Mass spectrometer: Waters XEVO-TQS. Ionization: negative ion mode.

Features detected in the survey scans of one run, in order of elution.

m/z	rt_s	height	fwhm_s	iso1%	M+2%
255.950	174	6.1e6	26	-	-
199.293	174	5.7e6	21	-	-
257.935	174	5.1e6	32	-	-
257.359	174	5.0e6	24	-	-
170.932	174	4.8e6	34	-	-
201.278	174	4.5e6	50	-	-
256.142	174	3.8e6	26	-	-
256.206	174	3.1e6	21	-	-
259.983	174	2.9e6	11	-	-
252.877	174	2.8e6	63	-	-
170.355	174	2.5e6	40	-	-
261.968	174	2.4e6	13	-	-
479.043	174	2.2e6	82	-	-
261.840	174	2.1e6	11	-	-
179.767	174	2.1e6	76	-	-
219.651	174	1.8e6	13	-	-
124.003	174	1.8e6	37	-	-
254.990	177	8.1e6	55	-	-
257.615	177	8.0e6	16	-	-
255.566	177	7.3e6	26	-	-
257.487	177	6.6e6	13	-	-
255.758	177	6.4e6	26	-	-
257.295	177	6.0e6	13	-	-
257.807	177	5.5e6	21	-	-
255.886	177	5.1e6	26	-	-
257.551	177	5.0e6	26	-	-
140.649	177	5.0e6	50	-	-
283.286	177	4.9e6	113	-	-
257.231	177	4.8e6	13	-	-
172.852	177	4.3e6	45	-	-
258.063	177	4.2e6	24	-	-
259.727	177	4.1e6	21	-	-
150.573	177	3.9e6	92	-	-
150.509	177	3.5e6	34	-	-
146.923	177	3.0e6	34	-	-
179.511	177	3.0e6	82	-	-
258.127	177	2.8e6	26	-	-
219.715	177	2.7e6	18	-	-
259.535	177	2.7e6	13	-	-
253.005	177	2.5e6	40	-	-
179.959	177	2.5e6	58	-	-
202.174	177	2.2e6	29	-	-
498.887	177	1.9e6	45	-	-
150.445	177	1.6e6	29	-	-
479.299	177	1.6e6	18	-	-
151.085	179	6.2e6	55	-	-
140.969	179	6.1e6	53	-	-
256.078	179	4.7e6	34	-	-
170.996	179	4.3e6	50	-	-
141.289	179	4.2e6	21	-	-
172.340	179	3.1e6	47	-	-
172.404	179	3.0e6	50	-	-
283.606	179	2.9e6	79	-	-
146.539	179	2.0e6	32	-	-
179.639	179	1.7e6	111	-	-
161.200	179	1.3e6	11	-	-
151.149	182	5.3e6	82	-	-
170.676	182	5.0e6	40	-	-
172.724	182	4.9e6	47	-	-
450.750	182	4.8e6	32	-	-
170.740	182	4.6e6	42	-	-
168.691	182	3.5e6	53	-	-
172.532	182	3.2e6	50	-	-
168.563	182	3.1e6	45	-	-
168.883	182	2.8e6	34	-	-
168.435	182	2.7e6	21	-	-
479.171	182	2.5e6	76	-	-
479.427	182	1.6e6	40	-	-
283.094	184	5.4e6	76	-	-
172.660	184	5.1e6	47	-	-
168.819	184	4.7e6	40	-	-
172.916	184	4.1e6	45	-	-
172.980	184	4.0e6	34	-	-
174.837	184	4.0e6	29	-	-
172.468	184	3.7e6	37	-	-
172.788	184	3.5e6	50	-	-
169.011	184	2.5e6	47	-	-
168.371	184	2.2e6	34	-	-
252.685	184	1.9e6	45	-	-
217.475	184	1.8e6	29	-	-
180.343	184	1.8e6	21	-	-
283.990	184	1.2e6	32	-	-
178.550	187	8.5e6	95	-	-
141.161	187	5.7e6	53	-	-
200.829	187	5.4e6	29	-	-
168.755	187	5.3e6	32	-	-
141.097	187	5.2e6	50	-	-
178.486	187	4.9e6	53	-	-
172.596	187	4.3e6	40	-	-
180.023	187	3.1e6	40	-	-
158.832	187	2.4e6	63	-	-
169.139	187	2.1e6	29	-	-
449.597	187	2.0e6	18	-	-
169.203	187	1.4e6	34	-	-
140.777	190	6.9e6	45	-	-
141.033	190	6.0e6	45	-	-
150.701	190	5.5e6	47	-	-
151.021	190	5.5e6	50	-	-
201.150	190	3.8e6	55	-	-
168.947	190	3.6e6	34	-	-
